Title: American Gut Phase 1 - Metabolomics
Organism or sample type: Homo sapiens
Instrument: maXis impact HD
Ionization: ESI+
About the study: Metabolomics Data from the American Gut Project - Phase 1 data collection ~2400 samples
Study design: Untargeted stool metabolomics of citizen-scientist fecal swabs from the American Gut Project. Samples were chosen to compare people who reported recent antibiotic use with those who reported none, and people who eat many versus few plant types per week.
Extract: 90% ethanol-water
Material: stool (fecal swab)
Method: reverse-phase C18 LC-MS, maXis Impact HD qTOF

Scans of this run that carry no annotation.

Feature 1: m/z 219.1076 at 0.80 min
84.963 = 20
114.986 = 11
116.030 = 10
148.977 = 14
159.005 = 11
176.954 = 12
188.848 = 11
190.924 = 12
190.954 = 10
194.937 = 12
196.970 = 14
214.932 = 12
217.103 = 100
219.110 = 64

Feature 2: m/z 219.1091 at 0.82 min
90.052 = 27
90.977 = 18
130.961 = 27
139.034 = 28
161.078 = 21
177.024 = 33
178.944 = 49
178.998 = 24
183.933 = 20
184.935 = 18
191.946 = 26
195.952 = 18
212.955 = 23
214.927 = 20
217.080 = 36
217.105 = 86
219.109 = 100

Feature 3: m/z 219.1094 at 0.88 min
87.042 = 11
90.058 = 9
114.980 = 13
147.880 = 14
161.902 = 10
167.059 = 17
176.928 = 7
194.949 = 19
194.995 = 14
196.936 = 8
200.030 = 11
200.937 = 11
212.949 = 9
214.926 = 11
217.101 = 100
219.107 = 43

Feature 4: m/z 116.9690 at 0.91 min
95.942 = 76
102.946 = 100
104.944 = 85

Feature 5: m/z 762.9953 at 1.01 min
164.993 = 8
220.925 = 9
268.924 = 10
280.889 = 8
374.254 = 9
436.973 = 8
455.990 = 10
457.975 = 22
460.984 = 12
476.001 = 8
479.984 = 8
519.995 = 12
583.748 = 9
602.011 = 16
613.558 = 10
650.764 = 8
673.878 = 8
677.946 = 12
677.989 = 10
695.983 = 37
696.986 = 9
697.496 = 8
721.948 = 10
723.970 = 11
737.937 = 24
739.966 = 100
740.989 = 21
741.961 = 10

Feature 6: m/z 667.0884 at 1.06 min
156.867 = 8
249.980 = 6
287.952 = 7
288.935 = 8
292.916 = 8
294.935 = 9
331.957 = 5
349.049 = 7
357.740 = 7
389.847 = 9
466.122 = 6
466.799 = 6
477.745 = 10
479.816 = 7
538.012 = 8
540.002 = 8
540.636 = 6
570.964 = 7
583.296 = 8
621.322 = 11
622.031 = 100
623.053 = 13
659.497 = 5

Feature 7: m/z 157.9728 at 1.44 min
78.999 = 6
106.992 = 20
114.969 = 22
115.968 = 10
116.975 = 17
117.954 = 7
125.002 = 100
128.951 = 36
129.068 = 8
129.980 = 7
130.013 = 6
135.942 = 8
139.963 = 9
146.957 = 5
153.949 = 7
154.996 = 10

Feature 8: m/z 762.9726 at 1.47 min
113.103 = 9
164.977 = 9
245.937 = 6
276.907 = 8
316.952 = 6
373.958 = 9
381.989 = 8
395.976 = 7
444.906 = 8
455.997 = 6
519.983 = 7
520.869 = 9
529.919 = 7
533.392 = 6
540.001 = 22
578.917 = 6
602.028 = 13
622.038 = 13
677.952 = 15
695.977 = 23
708.663 = 8
711.977 = 7
715.963 = 6
721.944 = 16
737.948 = 10
737.977 = 12
739.964 = 100
740.953 = 8

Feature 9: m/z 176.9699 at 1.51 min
84.950 = 59
91.047 = 48
97.968 = 41
114.970 = 33
118.069 = 52
119.050 = 100
122.017 = 56
125.963 = 44
128.951 = 31
130.962 = 56
149.009 = 35
150.016 = 46
152.964 = 35

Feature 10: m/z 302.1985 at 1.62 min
95.082 = 6
102.090 = 8
103.076 = 6
113.060 = 7
140.986 = 6
141.094 = 12
143.995 = 15
148.967 = 8
154.084 = 8
161.065 = 11
179.069 = 8
220.949 = 11
231.010 = 7
231.955 = 8
236.897 = 7
252.905 = 9
254.928 = 10
263.912 = 7
268.115 = 10
269.879 = 9
271.131 = 7
283.178 = 10
292.747 = 9
302.196 = 100

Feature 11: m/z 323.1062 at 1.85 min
145.019 = 8
163.028 = 9
189.043 = 16
201.041 = 7
202.983 = 6
205.036 = 5
207.053 = 17
218.887 = 6
221.052 = 5
231.051 = 8
233.064 = 6
235.079 = 5
239.060 = 9
249.041 = 7
251.077 = 11
271.985 = 6
277.097 = 100
278.929 = 9
282.069 = 6
285.231 = 10
295.105 = 23
298.999 = 7
321.028 = 6
321.060 = 6
321.145 = 7

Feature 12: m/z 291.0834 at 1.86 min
116.964 = 7
128.067 = 7
139.052 = 8
143.005 = 5
147.120 = 6
150.904 = 7
152.977 = 8
160.993 = 7
178.994 = 6
217.018 = 9
221.065 = 9
228.930 = 7
246.853 = 6
248.914 = 6
249.055 = 9
250.888 = 7
250.966 = 7
253.957 = 5
260.901 = 6
272.940 = 12
285.889 = 6
289.000 = 8
289.090 = 100
291.081 = 47

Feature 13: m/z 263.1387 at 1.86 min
193.070 = 4
261.130 = 100
263.135 = 52

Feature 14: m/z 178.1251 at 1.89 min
91.056 = 5
114.971 = 3
116.960 = 6
119.031 = 3
119.049 = 20
135.945 = 3
150.008 = 3
153.998 = 4
155.972 = 7
158.962 = 8
172.949 = 4
173.045 = 3
178.124 = 100

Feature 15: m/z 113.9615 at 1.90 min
83.059 = 4
90.947 = 79
95.053 = 4
100.942 = 21
108.954 = 12
113.964 = 100

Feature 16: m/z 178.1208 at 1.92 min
91.053 = 6
114.970 = 5
118.928 = 5
119.050 = 18
121.015 = 5
135.927 = 3
150.010 = 6
153.938 = 5
155.972 = 4
158.980 = 4
159.056 = 6
167.958 = 5
175.983 = 5
178.122 = 100

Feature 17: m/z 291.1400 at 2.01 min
85.104 = 7
119.091 = 6
133.973 = 5
168.007 = 8
171.134 = 7
200.808 = 5
210.889 = 7
212.918 = 7
220.898 = 6
221.968 = 7
222.981 = 6
232.990 = 8
248.962 = 5
250.966 = 6
251.976 = 9
252.978 = 7
257.881 = 6
259.062 = 10
259.115 = 24
260.115 = 13
264.922 = 10
266.851 = 7
267.925 = 9
268.994 = 7
275.151 = 7
280.920 = 12
289.079 = 5
291.142 = 100

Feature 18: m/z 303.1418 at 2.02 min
99.988 = 5
133.005 = 6
161.070 = 6
173.077 = 5
189.881 = 8
209.014 = 3
209.046 = 3
228.113 = 8
231.995 = 5
237.010 = 7
259.065 = 7
261.036 = 5
275.902 = 5
280.916 = 3
281.876 = 8
292.963 = 3
297.998 = 7
299.887 = 3
301.069 = 4
301.152 = 5
303.141 = 100

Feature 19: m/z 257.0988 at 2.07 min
123.962 = 6
143.997 = 7
152.996 = 10
173.004 = 6
192.929 = 9
197.097 = 5
212.025 = 6
233.027 = 6
235.999 = 8
239.147 = 6
240.230 = 8
251.015 = 11
252.987 = 5
257.098 = 100

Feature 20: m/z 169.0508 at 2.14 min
84.091 = 3
86.953 = 2
113.954 = 3
116.964 = 5
121.020 = 3
126.043 = 7
129.938 = 2
133.017 = 3
138.831 = 2
139.055 = 7
139.977 = 2
143.033 = 2
143.976 = 2
144.980 = 2
144.999 = 2
146.038 = 3
147.037 = 15
148.021 = 6
148.058 = 2
149.950 = 4
150.965 = 2
150.990 = 2
163.114 = 3
169.051 = 100

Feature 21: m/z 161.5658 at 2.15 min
100.992 = 11
124.992 = 9
126.044 = 57
128.957 = 13
133.082 = 13
135.050 = 19
139.052 = 100
139.980 = 10
143.002 = 10
145.015 = 22
145.958 = 13
146.024 = 14
148.057 = 72
149.062 = 13
159.972 = 14

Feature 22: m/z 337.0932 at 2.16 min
133.084 = 8
139.076 = 5
159.029 = 8
177.043 = 8
178.048 = 7
204.931 = 5
205.012 = 7
207.056 = 19
219.027 = 12
221.081 = 7
222.025 = 9
241.995 = 8
246.901 = 6
247.089 = 10
248.035 = 11
249.050 = 7
250.856 = 5
251.078 = 15
255.129 = 10
263.061 = 7
275.110 = 6
278.104 = 6
295.058 = 6
295.130 = 9
296.880 = 6
309.139 = 5
316.007 = 5
335.106 = 100

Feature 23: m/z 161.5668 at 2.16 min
78.931 = 10
89.067 = 15
100.989 = 8
113.034 = 14
117.978 = 26
121.971 = 11
122.043 = 14
126.044 = 79
127.047 = 19
129.053 = 15
139.054 = 100
139.080 = 10
143.048 = 11
145.016 = 10
147.850 = 14
148.057 = 80

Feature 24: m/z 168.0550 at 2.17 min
84.958 = 7
90.949 = 2
100.990 = 2
102.017 = 1
102.969 = 2
115.006 = 2
116.964 = 2
119.003 = 2
125.985 = 4
126.042 = 4
132.982 = 2
134.971 = 2
135.050 = 3
135.983 = 2
138.033 = 3
139.045 = 9
142.964 = 2
143.995 = 3
146.043 = 4
147.039 = 8
148.058 = 5
149.969 = 3
150.947 = 2
155.045 = 2
160.061 = 2
162.017 = 2
163.027 = 3
168.054 = 100

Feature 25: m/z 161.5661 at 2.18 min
98.971 = 13
104.030 = 12
117.072 = 19
118.951 = 13
126.045 = 25
132.965 = 11
135.050 = 22
139.052 = 100
139.980 = 12
140.056 = 23
148.054 = 17
157.974 = 14

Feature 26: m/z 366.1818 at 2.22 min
117.060 = 6
120.033 = 4
139.113 = 6
175.133 = 4
189.869 = 4
192.893 = 5
221.068 = 4
252.955 = 4
256.987 = 5
271.868 = 5
277.092 = 5
288.824 = 7
317.046 = 8
321.130 = 5
323.046 = 5
326.054 = 6
331.141 = 6
345.860 = 4
347.031 = 4
347.168 = 100
348.171 = 18
364.210 = 5
366.183 = 54

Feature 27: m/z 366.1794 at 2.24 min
115.071 = 6
201.973 = 4
207.056 = 6
221.073 = 5
246.071 = 5
253.837 = 4
261.088 = 4
307.145 = 6
308.168 = 6
319.108 = 7
319.145 = 6
320.102 = 4
333.031 = 5
347.097 = 4
347.168 = 100
348.168 = 14
349.155 = 5
349.181 = 11
364.158 = 15
366.181 = 37

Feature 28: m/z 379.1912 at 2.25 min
113.961 = 7
134.975 = 6
135.118 = 13
159.070 = 6
163.032 = 7
166.973 = 10
185.957 = 8
190.848 = 7
227.128 = 7
288.095 = 6
290.925 = 9
291.082 = 7
306.944 = 7
308.150 = 8
311.988 = 6
316.861 = 10
325.134 = 9
329.957 = 6
337.985 = 10
343.077 = 7
355.190 = 7
359.010 = 8
361.145 = 41
362.155 = 7
366.992 = 9
377.133 = 28
377.206 = 10
379.195 = 100

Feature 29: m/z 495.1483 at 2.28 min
114.064 = 6
118.066 = 6
133.103 = 5
135.027 = 9
169.122 = 7
197.032 = 5
199.111 = 6
227.091 = 5
227.954 = 5
237.068 = 5
241.835 = 5
253.056 = 7
255.089 = 5
267.019 = 6
271.073 = 5
285.002 = 5
291.003 = 4
340.966 = 6
363.210 = 4
365.166 = 5
366.128 = 5
375.199 = 32
413.147 = 5
421.887 = 4
436.460 = 7
492.074 = 5
493.207 = 6
495.147 = 100

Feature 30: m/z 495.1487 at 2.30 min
125.003 = 4
140.071 = 4
155.070 = 7
177.074 = 5
179.006 = 4
191.122 = 4
213.994 = 5
222.907 = 4
225.017 = 4
257.149 = 5
282.861 = 5
283.875 = 4
309.134 = 6
327.136 = 3
346.891 = 5
371.111 = 6
375.196 = 8
376.201 = 4
384.097 = 5
393.212 = 6
415.187 = 6
435.268 = 9
472.939 = 7
475.253 = 5
487.839 = 6
492.702 = 6
493.164 = 5
495.148 = 100

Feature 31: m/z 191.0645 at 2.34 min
97.970 = 2
105.964 = 5
116.964 = 8
121.965 = 6
125.025 = 3
131.961 = 2
134.033 = 2
138.033 = 10
139.052 = 8
141.088 = 4
142.980 = 2
144.981 = 3
146.037 = 2
146.977 = 2
147.039 = 18
148.057 = 6
149.956 = 2
151.961 = 2
160.045 = 6
161.064 = 8
163.025 = 5
164.967 = 2
167.981 = 4
168.053 = 2
169.052 = 13
176.985 = 2
179.000 = 18
191.064 = 100

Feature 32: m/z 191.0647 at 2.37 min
78.969 = 9
104.026 = 11
105.963 = 25
121.965 = 22
123.964 = 9
125.963 = 8
126.041 = 24
131.961 = 31
133.064 = 8
136.041 = 10
139.053 = 12
140.980 = 9
142.958 = 9
145.016 = 17
147.037 = 18
148.057 = 11
149.953 = 16
161.062 = 95
166.989 = 10
167.966 = 24
168.038 = 10
168.952 = 9
169.963 = 15
173.077 = 11
176.982 = 11
178.999 = 10
186.932 = 15
191.065 = 100

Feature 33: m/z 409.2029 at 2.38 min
117.076 = 3
130.020 = 3
164.982 = 2
204.969 = 2
205.040 = 2
212.176 = 2
213.039 = 2
228.852 = 2
229.095 = 2
247.078 = 2
247.929 = 2
257.070 = 3
273.030 = 3
301.166 = 1
302.168 = 1
307.205 = 2
311.323 = 4
329.117 = 2
331.122 = 3
350.173 = 2
351.066 = 2
365.160 = 2
389.118 = 3
391.195 = 33
392.200 = 6
393.937 = 2
407.188 = 8
409.207 = 100

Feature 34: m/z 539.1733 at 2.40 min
148.955 = 3
239.082 = 4
265.109 = 4
303.125 = 3
317.930 = 5
333.139 = 5
346.027 = 3
372.158 = 3
376.990 = 3
377.931 = 4
391.192 = 5
394.998 = 5
414.987 = 4
419.231 = 15
437.241 = 7
445.145 = 3
454.216 = 3
458.502 = 6
479.019 = 5
484.522 = 5
487.005 = 3
492.672 = 4
496.136 = 7
499.001 = 4
521.038 = 4
537.159 = 7
537.208 = 6
539.174 = 100

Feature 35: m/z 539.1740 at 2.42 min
93.069 = 4
115.957 = 5
138.024 = 3
169.033 = 3
186.876 = 3
195.063 = 3
197.005 = 3
302.095 = 5
304.879 = 3
315.036 = 4
333.094 = 3
348.135 = 3
356.105 = 3
375.196 = 3
382.862 = 3
419.229 = 14
420.221 = 3
428.039 = 3
433.514 = 3
439.244 = 7
461.071 = 3
481.972 = 3
486.979 = 3
493.718 = 4
517.033 = 4
517.978 = 4
537.183 = 7
539.174 = 100

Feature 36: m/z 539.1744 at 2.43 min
87.045 = 5
122.104 = 7
142.065 = 5
147.097 = 4
149.094 = 5
169.026 = 6
171.066 = 12
183.120 = 7
207.951 = 4
230.112 = 4
301.185 = 4
301.920 = 5
334.080 = 4
337.097 = 6
346.791 = 5
364.066 = 5
419.230 = 13
425.929 = 6
438.266 = 6
442.092 = 6
457.025 = 7
482.956 = 4
497.166 = 5
508.176 = 6
510.765 = 4
520.913 = 4
537.204 = 11
539.176 = 100

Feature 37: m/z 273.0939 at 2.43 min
129.972 = 9
160.067 = 9
171.030 = 7
182.997 = 7
209.055 = 8
221.068 = 7
223.944 = 8
232.979 = 7
245.048 = 7
252.310 = 6
254.219 = 10
256.028 = 7
273.093 = 100

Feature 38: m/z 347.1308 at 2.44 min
131.068 = 4
132.049 = 3
133.083 = 3
151.077 = 5
152.057 = 3
157.019 = 4
158.988 = 3
168.898 = 4
187.060 = 4
189.045 = 3
197.979 = 5
219.951 = 3
221.936 = 3
228.137 = 3
239.028 = 3
258.047 = 4
267.919 = 6
289.088 = 4
292.887 = 3
299.092 = 4
303.106 = 3
304.116 = 3
320.082 = 3
324.881 = 3
329.206 = 4
334.410 = 4
345.154 = 15
347.130 = 100

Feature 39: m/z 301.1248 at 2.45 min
98.034 = 7
149.097 = 4
151.039 = 4
214.988 = 4
229.046 = 3
229.151 = 5
236.888 = 7
239.090 = 4
260.961 = 3
262.921 = 5
263.237 = 4
266.952 = 7
271.114 = 4
278.921 = 4
283.083 = 6
301.128 = 100

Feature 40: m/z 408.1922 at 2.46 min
213.959 = 4
217.103 = 3
231.083 = 4
305.156 = 5
306.162 = 3
319.136 = 6
324.962 = 4
363.160 = 6
364.162 = 3
366.834 = 2
408.191 = 100

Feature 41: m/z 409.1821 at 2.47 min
407.188 = 100
409.183 = 54

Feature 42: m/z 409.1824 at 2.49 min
349.183 = 9
407.189 = 100
409.183 = 66

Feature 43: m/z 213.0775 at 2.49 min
87.038 = 2
116.964 = 8
125.024 = 2
133.085 = 2
138.031 = 7
139.052 = 2
147.037 = 36
151.035 = 2
156.045 = 2
160.045 = 14
160.968 = 2
160.995 = 3
161.040 = 4
161.064 = 4
169.011 = 2
176.982 = 2
177.042 = 2
177.056 = 2
179.001 = 7
181.804 = 2
182.057 = 10
183.078 = 2
190.070 = 4
191.064 = 15
204.008 = 3
204.075 = 4
205.013 = 8
213.077 = 100

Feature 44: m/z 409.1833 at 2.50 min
349.183 = 9
407.189 = 100
409.186 = 18

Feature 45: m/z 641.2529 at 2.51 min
89.060 = 12
133.085 = 18
156.011 = 5
177.114 = 6
271.032 = 12
371.227 = 100
372.230 = 14

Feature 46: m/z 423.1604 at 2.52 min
133.086 = 3
155.934 = 3
178.995 = 4
187.016 = 4
188.025 = 3
193.001 = 3
248.041 = 2
251.076 = 5
256.918 = 3
279.102 = 4
282.066 = 3
285.051 = 3
289.088 = 3
304.979 = 5
321.126 = 3
327.076 = 3
334.127 = 2
352.881 = 2
363.163 = 11
365.150 = 6
377.146 = 2
381.117 = 4
403.658 = 2
414.146 = 2
421.172 = 56
423.164 = 100

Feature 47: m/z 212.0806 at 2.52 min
84.958 = 7
101.935 = 5
124.989 = 8
125.013 = 5
138.030 = 8
139.052 = 7
142.982 = 5
146.042 = 8
147.037 = 9
148.057 = 17
152.052 = 7
156.051 = 7
161.065 = 32
163.027 = 6
168.019 = 5
174.070 = 7
178.991 = 5
182.056 = 21
183.079 = 36
189.038 = 4
190.069 = 7
195.099 = 7
199.133 = 8
204.009 = 9
205.018 = 7
207.055 = 11
207.869 = 5
212.080 = 100

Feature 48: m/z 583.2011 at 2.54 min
133.086 = 6
149.022 = 4
153.020 = 3
209.006 = 3
243.116 = 3
339.023 = 3
384.152 = 3
389.858 = 5
418.976 = 3
419.220 = 4
427.136 = 5
428.775 = 3
443.116 = 3
463.249 = 10
464.253 = 7
479.700 = 5
481.266 = 6
483.263 = 6
496.004 = 6
499.007 = 3
529.933 = 4
558.023 = 4
565.255 = 3
568.219 = 3
581.083 = 3
581.173 = 5
581.225 = 5
583.197 = 100

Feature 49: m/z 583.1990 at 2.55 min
118.071 = 5
133.084 = 6
151.001 = 7
155.066 = 5
157.104 = 6
157.879 = 6
195.051 = 6
207.049 = 6
241.086 = 6
286.952 = 6
311.814 = 6
313.071 = 5
330.013 = 5
354.658 = 5
371.969 = 6
451.959 = 7
463.254 = 16
469.934 = 5
481.249 = 8
509.991 = 6
510.389 = 6
515.978 = 7
558.011 = 12
561.049 = 6
567.281 = 8
581.202 = 8
581.282 = 8
583.202 = 100

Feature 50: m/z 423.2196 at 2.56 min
133.077 = 4
192.039 = 4
206.093 = 3
318.384 = 5
330.894 = 5
363.160 = 7
375.216 = 6
391.192 = 10
391.954 = 4
393.223 = 4
421.170 = 86
423.218 = 100

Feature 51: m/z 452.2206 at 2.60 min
173.084 = 3
251.089 = 3
272.171 = 2
306.051 = 3
329.293 = 3
363.167 = 3
363.980 = 3
383.920 = 3
407.186 = 7
407.786 = 3
409.190 = 3
427.026 = 2
448.934 = 2
452.220 = 100
